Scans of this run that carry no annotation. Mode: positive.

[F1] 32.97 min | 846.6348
(117.1172 78) / (135.1135 84) / (271.2022 87) / (283.3027 94) / (292.2220 100) / (319.2276 66) / (348.2813 85) / (367.2652 69) / (428.4811 72) / (440.1343 63) / (472.1083 61) / (516.3468 67) / (576.4250 64) / (812.6021 76)

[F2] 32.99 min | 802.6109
(99.0471 51) / (109.0986 58) / (119.0773 55) / (262.2077 61) / (281.1887 67) / (299.0704 61) / (341.3459 100) / (408.3106 79) / (414.2424 51) / (420.2659 56) / (555.4241 52) / (635.3318 56) / (768.5662 56) / (786.6232 75)

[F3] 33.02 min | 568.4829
(133.0867 4) / (283.1710 4) / (313.3054 19) / (314.3059 6) / (327.1980 26) / (328.2025 5) / (357.3347 11) / (371.2254 4) / (463.4044 4) / (507.4125 5) / (551.4490 100) / (552.4553 28) / (553.4534 7) / (566.5703 3)

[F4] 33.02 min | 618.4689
(130.1386 2) / (135.0876 2) / (262.2012 2) / (269.2379 3) / (325.2497 2) / (492.3595 2) / (598.4691 2) / (599.4970 2) / (615.4388 4) / (615.6074 2) / (616.4741 4) / (616.7446 2) / (616.8645 3) / (618.4661 100)

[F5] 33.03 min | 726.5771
(283.2981 8) / (292.7132 9) / (311.1769 8) / (311.3317 11) / (339.3324 8) / (345.2813 10) / (459.2741 14) / (571.4061 8) / (604.3768 7) / (709.5521 27) / (710.5416 11) / (711.5568 26) / (724.5593 15) / (726.5699 100)

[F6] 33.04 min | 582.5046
(102.0885 38) / (119.0753 34) / (123.1105 39) / (171.1470 34) / (266.1706 38) / (283.2583 87) / (292.2255 74) / (315.2914 100) / (349.2588 57) / (371.2336 94) / (401.3120 34) / (419.3031 39) / (565.4739 39) / (580.6025 85)

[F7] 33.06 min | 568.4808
(133.0831 6) / (283.1749 5) / (313.3088 21) / (314.3104 6) / (327.1998 33) / (328.2021 5) / (357.3335 16) / (463.3988 5) / (507.4244 6) / (508.4223 2) / (551.4490 100) / (552.4543 30) / (553.4561 7) / (568.4760 22)

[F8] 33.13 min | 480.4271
(133.0844 5) / (239.1389 2) / (272.2551 2) / (283.1796 4) / (313.3109 13) / (314.3069 3) / (357.3512 3) / (375.3547 2) / (419.3633 6) / (439.1230 3) / (463.3947 100) / (464.4002 16) / (465.4070 7) / (478.4335 16)

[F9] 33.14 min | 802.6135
(107.0824 6) / (133.0829 7) / (141.0813 4) / (291.2238 12) / (341.3521 4) / (413.2589 20) / (500.3314 5) / (529.3942 4) / (573.3960 12) / (574.3994 8) / (767.5588 18) / (768.5602 18) / (785.5644 4) / (802.6076 100)

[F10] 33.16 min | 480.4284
(133.0846 14) / (313.3060 10) / (314.3072 3) / (357.3307 6) / (419.3729 7) / (463.3964 100) / (464.3947 23) / (465.3934 4) / (478.4430 5)

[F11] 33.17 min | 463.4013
(101.0675 25) / (102.1205 24) / (127.1035 19) / (130.1390 19) / (133.0818 21) / (256.1950 22) / (275.0725 19) / (278.2115 19) / (334.2357 40) / (419.3769 65) / (420.3711 27) / (424.1462 29) / (447.3711 29) / (461.3885 100)

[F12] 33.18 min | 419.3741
(158.0070 84) / (252.1561 58) / (262.1601 79) / (277.2449 82) / (281.2509 56) / (295.2264 100) / (297.2498 69) / (343.1758 56) / (348.2640 73) / (349.1645 60) / (354.9070 53) / (365.2922 82) / (373.2549 63) / (417.3364 56)

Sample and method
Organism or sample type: Streptomyces
Instrument: GCT
Material: bacterial culture isolated from marine sponge
Setting: marine sponge-associated
Project: Streptomyces from around Sabang island
